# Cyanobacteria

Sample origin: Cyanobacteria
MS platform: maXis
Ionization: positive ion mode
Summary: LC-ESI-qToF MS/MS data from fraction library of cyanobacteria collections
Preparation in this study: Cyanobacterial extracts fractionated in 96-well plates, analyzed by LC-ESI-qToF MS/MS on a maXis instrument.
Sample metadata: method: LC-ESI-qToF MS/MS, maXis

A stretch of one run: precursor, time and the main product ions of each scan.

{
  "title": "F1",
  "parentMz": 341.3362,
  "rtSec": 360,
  "MZ": [148.1182,149.1361,232.1865,255.0724,257.0592,267.0178,276.2080,277.2617,281.1659,300.1626,310.1903,322.3304,339.1969,339.2507],
  "h": [0.40,0.93,0.43,0.49,0.50,0.42,0.50,0.49,0.41,0.44,0.53,0.45,0.88,1.00]
}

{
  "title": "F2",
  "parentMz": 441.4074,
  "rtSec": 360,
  "MZ": [144.0778,170.0934,174.1159,259.2138,319.1909,363.3123,364.3294,366.2613,383.1792,389.2651,394.2153,401.1991,427.3416,439.3468],
  "h": [0.72,0.65,0.63,0.60,0.60,0.65,0.56,0.56,0.57,0.57,0.66,0.56,0.73,1.00]
}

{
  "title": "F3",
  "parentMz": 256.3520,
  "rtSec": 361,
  "MZ": [138.8972,165.0703,166.1668,167.0297,179.1801,180.0948,185.0848,201.1887,205.1992,208.1713,236.2120,240.1456,247.0834,254.2405],
  "h": [0.81,0.89,0.93,0.85,0.93,0.83,0.81,1.00,0.77,0.79,0.94,0.79,0.83,0.89]
}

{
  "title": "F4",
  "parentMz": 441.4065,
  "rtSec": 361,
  "MZ": [119.0841,179.1481,205.1479,205.1849,241.1241,338.2020,362.2436,386.7567,398.1600,404.1733,420.1861,438.3401,439.1615,439.3992],
  "h": [0.68,0.64,0.64,0.61,0.64,0.67,0.71,0.75,0.69,0.64,0.65,1.00,0.96,0.67]
}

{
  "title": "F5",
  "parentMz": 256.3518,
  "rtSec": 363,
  "MZ": [96.0897,109.0622,123.1150,164.1518,165.0938,176.9418,183.9146,209.0593,214.2174,217.0545,219.2145,223.1442,237.1272,243.0807],
  "h": [0.93,0.98,0.70,0.74,0.93,0.87,0.81,0.85,0.72,0.83,0.74,0.80,1.00,0.91]
}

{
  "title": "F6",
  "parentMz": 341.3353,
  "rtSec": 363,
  "MZ": [111.0829,125.1278,137.0019,169.1243,190.8708,241.2106,257.1134,261.2155,278.0940,279.2255,326.2190,339.1864,339.2498,339.7128],
  "h": [0.68,0.59,0.57,0.62,0.65,0.61,0.91,1.00,0.57,0.57,0.62,0.66,0.82,0.62]
}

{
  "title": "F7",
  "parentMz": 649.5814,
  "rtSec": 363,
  "MZ": [117.0087,167.0914,177.1165,226.9530,339.1592,343.2020,349.1772,365.2575,379.2879,381.1813,393.2165,489.2538,594.3031,647.3864],
  "h": [1.00,0.77,0.75,0.82,0.77,0.77,0.77,0.79,0.84,0.85,0.85,0.74,0.75,0.74]
}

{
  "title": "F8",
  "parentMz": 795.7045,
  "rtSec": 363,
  "MZ": [172.0818,207.0986,323.2813,341.2462,359.1562,367.2597,430.2918,461.9025,467.0784,507.3976,599.3293,659.3920,791.5840,793.5338],
  "h": [0.23,0.23,0.26,0.26,0.24,0.26,0.24,0.24,0.25,0.25,0.26,0.24,0.24,1.00]
}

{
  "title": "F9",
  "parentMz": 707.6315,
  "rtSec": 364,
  "MZ": [153.0970,207.0675,319.1660,339.2633,353.2828,361.2312,361.2634,363.2419,365.2604,366.2674,369.2031,403.2462,407.2236,705.4788],
  "h": [0.30,0.30,0.33,0.31,0.31,0.42,0.34,0.50,0.65,0.45,0.32,0.34,0.32,1.00]
}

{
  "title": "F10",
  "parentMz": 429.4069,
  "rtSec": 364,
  "MZ": [130.0449,150.1347,177.1136,199.1081,210.1219,245.1000,265.0928,307.1696,329.1810,346.2863,378.2766,392.8649,410.3349,427.3051],
  "h": [0.63,0.60,0.65,0.74,0.65,0.95,0.78,0.65,0.67,0.68,0.66,0.65,0.93,1.00]
}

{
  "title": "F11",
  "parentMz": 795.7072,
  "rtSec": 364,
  "MZ": [98.9870,186.0847,212.1197,212.1805,236.1719,254.0530,269.1383,445.2319,539.3296,547.2789,638.3576,714.1998,782.4375,793.5320],
  "h": [0.25,0.38,0.25,0.27,0.26,0.26,0.26,0.24,0.24,0.26,0.24,0.25,0.32,1.00]
}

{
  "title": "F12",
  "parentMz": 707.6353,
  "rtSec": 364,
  "MZ": [153.0894,171.1120,192.1068,199.0801,234.9320,237.1882,313.0350,353.2636,407.2499,435.1794,454.1347,521.2043,690.1945,705.4745],
  "h": [0.14,0.14,0.14,0.13,0.15,0.16,0.15,0.13,0.15,0.13,0.14,0.15,0.14,1.00]
}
